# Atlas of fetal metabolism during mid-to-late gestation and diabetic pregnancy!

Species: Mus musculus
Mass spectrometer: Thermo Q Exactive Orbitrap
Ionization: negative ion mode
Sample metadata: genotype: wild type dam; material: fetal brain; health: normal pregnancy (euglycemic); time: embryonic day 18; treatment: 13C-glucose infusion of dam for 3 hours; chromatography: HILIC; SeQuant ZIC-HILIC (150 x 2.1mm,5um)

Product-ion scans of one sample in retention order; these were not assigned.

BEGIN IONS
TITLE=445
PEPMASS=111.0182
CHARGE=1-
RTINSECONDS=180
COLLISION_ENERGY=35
111.018 100
83.012 7
92.483 2
78.235 2
75.569 1
56.356 1
71.583 1
50.830 1
55.737 1
END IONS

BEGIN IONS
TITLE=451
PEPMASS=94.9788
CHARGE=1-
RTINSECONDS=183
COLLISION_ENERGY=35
76.968 100
94.979 80
END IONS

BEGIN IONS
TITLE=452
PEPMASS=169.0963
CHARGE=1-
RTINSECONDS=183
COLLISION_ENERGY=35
169.096 100
150.988 14
125.096 12
71.012 8
81.952 5
142.122 5
126.090 3
109.148 3
125.106 3
END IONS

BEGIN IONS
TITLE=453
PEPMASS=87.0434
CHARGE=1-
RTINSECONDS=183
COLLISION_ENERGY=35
87.043 100
56.448 3
73.805 3
66.488 3
71.371 2
73.483 2
END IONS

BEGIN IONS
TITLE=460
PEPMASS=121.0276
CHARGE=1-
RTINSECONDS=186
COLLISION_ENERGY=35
121.028 100
93.033 8
108.020 2
END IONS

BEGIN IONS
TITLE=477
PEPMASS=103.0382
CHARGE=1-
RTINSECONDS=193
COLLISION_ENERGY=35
103.038 100
57.033 53
60.007 15
59.012 12
59.023 3
85.028 2
101.023 2
END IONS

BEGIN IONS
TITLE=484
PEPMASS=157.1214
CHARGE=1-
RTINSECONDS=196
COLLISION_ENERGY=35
157.122 100
90.970 10
113.059 10
112.039 4
86.060 2
125.878 2
65.953 2
51.942 1
51.017 1
END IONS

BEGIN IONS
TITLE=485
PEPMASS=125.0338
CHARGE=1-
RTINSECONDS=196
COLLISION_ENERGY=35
125.034 100
69.878 21
60.056 20
68.047 18
END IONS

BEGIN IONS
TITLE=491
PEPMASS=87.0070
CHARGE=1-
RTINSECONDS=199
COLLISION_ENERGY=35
87.007 100
59.012 9
68.466 7
78.124 6
51.367 6
79.316 6
56.412 5
END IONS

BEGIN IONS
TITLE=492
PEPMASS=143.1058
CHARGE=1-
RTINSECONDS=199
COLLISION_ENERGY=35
143.106 100
99.043 8
78.998 6
100.021 6
100.038 6
102.054 4
99.080 3
100.002 3
83.048 3
100.075 3
77.059 2
99.924 2
69.032 2
END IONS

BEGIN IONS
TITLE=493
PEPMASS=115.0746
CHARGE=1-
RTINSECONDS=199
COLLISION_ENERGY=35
115.075 100
71.012 59
71.049 50
68.994 9
59.012 6
97.028 6
98.023 3
END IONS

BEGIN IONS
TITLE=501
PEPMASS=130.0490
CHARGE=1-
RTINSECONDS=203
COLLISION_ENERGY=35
88.039 100
130.049 11
END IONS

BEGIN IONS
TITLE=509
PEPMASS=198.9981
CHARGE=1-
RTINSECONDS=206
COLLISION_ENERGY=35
128.995 100
68.994 31
58.992 21
146.986 15
181.133 5
END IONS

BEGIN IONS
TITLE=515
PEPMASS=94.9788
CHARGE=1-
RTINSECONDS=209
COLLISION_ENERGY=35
76.968 100
94.979 83
END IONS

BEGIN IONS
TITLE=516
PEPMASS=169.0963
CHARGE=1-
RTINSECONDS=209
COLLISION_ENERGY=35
169.096 100
125.095 12
123.055 8
71.012 8
150.987 8
81.951 7
142.122 7
151.050 5
153.090 4
85.118 4
72.991 4
52.943 3
END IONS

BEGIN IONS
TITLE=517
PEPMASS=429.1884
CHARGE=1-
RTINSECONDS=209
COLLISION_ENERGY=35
88.039 100
218.102 70
146.080 41
166.017 7
240.084 6
166.053 5
71.012 4
END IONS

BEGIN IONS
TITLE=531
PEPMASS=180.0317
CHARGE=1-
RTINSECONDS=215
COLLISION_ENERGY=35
163.038 100
135.043 74
119.048 44
72.991 27
151.015 20
62.962 12
108.044 11
164.041 6
80.963 6
84.110 5
59.967 5
106.005 5
74.991 4
END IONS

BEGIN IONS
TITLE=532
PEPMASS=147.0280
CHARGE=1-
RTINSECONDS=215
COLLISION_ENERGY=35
59.012 100
147.027 66
87.007 56
101.059 55
85.028 42
70.028 34
68.994 33
83.108 32
112.065 31
END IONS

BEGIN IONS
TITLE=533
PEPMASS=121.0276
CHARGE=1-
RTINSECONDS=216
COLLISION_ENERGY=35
121.028 100
93.033 15
56.621 3
115.430 3
105.609 3
59.402 3
57.192 3
END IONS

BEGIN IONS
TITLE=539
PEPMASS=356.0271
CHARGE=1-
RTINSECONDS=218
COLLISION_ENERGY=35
166.016 100
END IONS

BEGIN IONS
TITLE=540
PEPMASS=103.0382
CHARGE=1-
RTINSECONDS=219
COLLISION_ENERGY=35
59.012 100
103.038 48
57.033 19
60.008 13
END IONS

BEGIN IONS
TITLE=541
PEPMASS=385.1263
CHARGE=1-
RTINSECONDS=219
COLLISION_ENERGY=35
166.016 100
END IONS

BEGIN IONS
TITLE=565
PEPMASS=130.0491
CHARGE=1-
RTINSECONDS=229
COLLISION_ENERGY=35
88.039 100
130.049 10
58.028 7
END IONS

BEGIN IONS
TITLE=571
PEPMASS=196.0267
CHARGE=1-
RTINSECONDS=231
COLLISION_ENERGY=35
196.027 100
124.006 45
152.001 27
106.979 9
79.956 5
80.964 3
88.038 2
END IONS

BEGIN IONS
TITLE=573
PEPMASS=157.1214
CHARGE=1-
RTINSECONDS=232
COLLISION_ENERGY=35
157.122 100
113.059 11
90.970 6
63.011 2
78.906 2
END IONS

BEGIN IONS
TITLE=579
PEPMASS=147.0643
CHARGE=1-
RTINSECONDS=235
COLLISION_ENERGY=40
85.028 100
59.012 99
87.007 82
147.065 74
70.028 48
120.064 31
126.955 28
END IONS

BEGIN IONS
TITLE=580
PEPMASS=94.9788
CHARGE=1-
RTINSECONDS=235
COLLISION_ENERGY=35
76.968 100
94.979 82
END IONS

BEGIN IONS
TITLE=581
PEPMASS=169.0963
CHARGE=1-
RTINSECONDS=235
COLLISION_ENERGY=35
169.096 100
125.095 16
81.951 9
71.012 6
151.050 5
123.054 5
108.975 4
66.033 3
56.067 3
END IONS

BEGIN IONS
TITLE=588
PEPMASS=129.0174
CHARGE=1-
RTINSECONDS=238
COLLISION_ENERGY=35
88.039 100
58.992 82
68.994 59
67.017 51
57.033 22
85.028 21
58.028 12
129.017 7
END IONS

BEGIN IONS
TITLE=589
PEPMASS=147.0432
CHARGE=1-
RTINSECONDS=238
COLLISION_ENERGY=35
59.012 100
120.065 87
87.007 79
85.028 77
147.043 63
70.028 61
129.017 46
END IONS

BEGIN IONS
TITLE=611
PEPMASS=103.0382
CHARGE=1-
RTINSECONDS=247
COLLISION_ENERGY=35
73.028 100
59.012 32
103.038 22
END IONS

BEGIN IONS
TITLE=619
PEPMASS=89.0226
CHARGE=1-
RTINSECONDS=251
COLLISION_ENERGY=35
89.023 100
71.012 2
87.007 2
END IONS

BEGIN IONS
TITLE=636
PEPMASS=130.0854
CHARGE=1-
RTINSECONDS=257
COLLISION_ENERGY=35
130.085 100
88.039 2
58.028 1
END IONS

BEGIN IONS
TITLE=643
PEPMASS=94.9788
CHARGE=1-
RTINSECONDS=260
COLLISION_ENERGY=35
76.968 100
94.979 76
END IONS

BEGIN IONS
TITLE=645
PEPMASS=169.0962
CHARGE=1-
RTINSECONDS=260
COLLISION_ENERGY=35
169.096 100
94.979 18
125.095 9
71.012 9
130.086 7
79.955 6
81.951 5
142.122 4
68.013 4
151.005 3
63.044 2
END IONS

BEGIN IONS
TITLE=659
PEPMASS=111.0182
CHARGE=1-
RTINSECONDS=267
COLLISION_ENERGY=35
111.018 100
83.012 8
END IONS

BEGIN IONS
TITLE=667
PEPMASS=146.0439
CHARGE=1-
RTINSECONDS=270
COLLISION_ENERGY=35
61.987 100
146.044 15
102.054 15
74.023 10
102.018 7
85.028 6
84.044 5
87.007 5
59.012 4
71.012 4
END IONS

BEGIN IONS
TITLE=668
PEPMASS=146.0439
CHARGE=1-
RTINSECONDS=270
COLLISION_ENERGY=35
61.987 100
85.028 8
87.007 7
71.012 4
129.017 4
END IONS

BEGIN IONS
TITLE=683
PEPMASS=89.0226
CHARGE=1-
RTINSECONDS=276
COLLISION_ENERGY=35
89.023 100
87.007 3
71.012 2
END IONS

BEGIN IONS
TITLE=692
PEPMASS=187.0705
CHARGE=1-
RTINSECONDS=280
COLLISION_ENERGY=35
125.070 100
127.049 86
145.060 80
58.028 34
187.070 31
169.060 19
115.019 17
128.033 13
101.070 10
143.080 7
END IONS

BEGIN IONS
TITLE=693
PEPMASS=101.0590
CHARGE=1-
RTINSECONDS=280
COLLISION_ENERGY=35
101.059 100
56.994 99
60.991 49
61.987 12
99.041 5
73.028 5
END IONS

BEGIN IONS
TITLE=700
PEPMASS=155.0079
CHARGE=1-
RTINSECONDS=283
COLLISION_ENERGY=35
111.018 100
112.021 10
END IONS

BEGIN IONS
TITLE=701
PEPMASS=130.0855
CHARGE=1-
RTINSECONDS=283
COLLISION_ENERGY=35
130.085 100
130.040 3
130.126 1
130.050 1
END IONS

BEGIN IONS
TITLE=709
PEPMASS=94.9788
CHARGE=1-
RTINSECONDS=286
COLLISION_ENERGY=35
76.968 100
94.979 77
END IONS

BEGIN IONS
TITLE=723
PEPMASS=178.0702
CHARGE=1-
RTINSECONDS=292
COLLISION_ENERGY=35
60.991 100
116.070 5
END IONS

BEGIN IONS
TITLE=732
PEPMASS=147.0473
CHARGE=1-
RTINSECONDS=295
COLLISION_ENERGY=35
74.023 100
100.038 36
87.007 33
85.047 31
75.026 31
117.037 27
147.047 26
118.040 20
99.026 17
61.987 15
86.051 13
84.044 13
71.032 13
60.974 10
70.028 10
104.034 10
98.023 9
85.028 8
END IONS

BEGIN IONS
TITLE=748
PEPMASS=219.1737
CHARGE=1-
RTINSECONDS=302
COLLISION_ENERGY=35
219.174 100
131.044 1
END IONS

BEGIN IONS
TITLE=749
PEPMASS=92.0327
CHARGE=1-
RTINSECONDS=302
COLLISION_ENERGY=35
92.033 100
74.022 4
73.010 3
90.017 2
74.989 1
80.093 1
53.024 1
END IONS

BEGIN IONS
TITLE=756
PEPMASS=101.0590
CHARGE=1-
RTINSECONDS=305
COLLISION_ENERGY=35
101.059 100
56.994 91
60.991 46
73.028 6
99.041 4
END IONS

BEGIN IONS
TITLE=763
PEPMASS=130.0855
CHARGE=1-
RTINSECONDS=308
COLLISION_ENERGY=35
130.085 100
68.021 2
87.043 1
112.038 1
67.017 1
58.036 1
END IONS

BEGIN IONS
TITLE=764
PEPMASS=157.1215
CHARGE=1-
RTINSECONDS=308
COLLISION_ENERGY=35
157.122 100
113.059 17
90.970 7
113.034 6
113.025 4
112.022 4
97.064 3
114.037 3
95.049 2
142.997 2
69.881 2
59.012 2
END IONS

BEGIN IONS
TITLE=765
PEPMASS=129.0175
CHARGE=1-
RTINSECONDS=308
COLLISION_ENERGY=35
67.017 100
57.033 48
58.992 33
68.994 28
85.028 18
129.018 10
83.012 4
71.012 4
END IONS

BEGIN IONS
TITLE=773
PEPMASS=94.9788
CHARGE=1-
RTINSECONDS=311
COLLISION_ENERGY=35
76.968 100
94.979 75
END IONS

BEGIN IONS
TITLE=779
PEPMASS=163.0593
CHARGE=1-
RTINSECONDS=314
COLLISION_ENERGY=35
101.023 100
163.059 60
71.012 37
113.023 36
83.012 16
85.028 14
73.028 9
59.012 9
131.033 8
89.023 5
END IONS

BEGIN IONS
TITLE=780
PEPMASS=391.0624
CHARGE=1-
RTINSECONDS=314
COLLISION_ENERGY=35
199.036 100
62.962 15
129.017 13
END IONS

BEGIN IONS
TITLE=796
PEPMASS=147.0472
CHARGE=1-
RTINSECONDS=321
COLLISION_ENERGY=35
71.012 100
75.007 75
85.028 62
87.007 61
129.018 48
59.012 44
57.033 35
67.017 24
74.023 22
72.991 21
99.007 18
111.007 14
100.038 14
89.023 12
118.040 10
101.022 10
83.012 10
103.038 9
END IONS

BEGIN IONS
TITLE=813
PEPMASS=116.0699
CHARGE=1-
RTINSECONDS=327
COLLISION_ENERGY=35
116.070 100
59.012 6
73.028 2
71.012 2
60.991 2
72.991 1
72.968 1
102.985 1
END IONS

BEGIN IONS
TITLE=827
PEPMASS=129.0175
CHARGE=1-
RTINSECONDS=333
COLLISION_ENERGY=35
67.017 100
57.033 41
85.028 13
58.992 12
68.994 12
129.017 7
END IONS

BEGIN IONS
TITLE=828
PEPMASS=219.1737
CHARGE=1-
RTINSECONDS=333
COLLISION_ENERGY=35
219.174 100
219.092 1
219.267 1
219.246 1
END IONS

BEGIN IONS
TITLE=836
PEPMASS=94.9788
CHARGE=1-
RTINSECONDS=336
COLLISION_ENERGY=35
76.968 100
94.979 70
END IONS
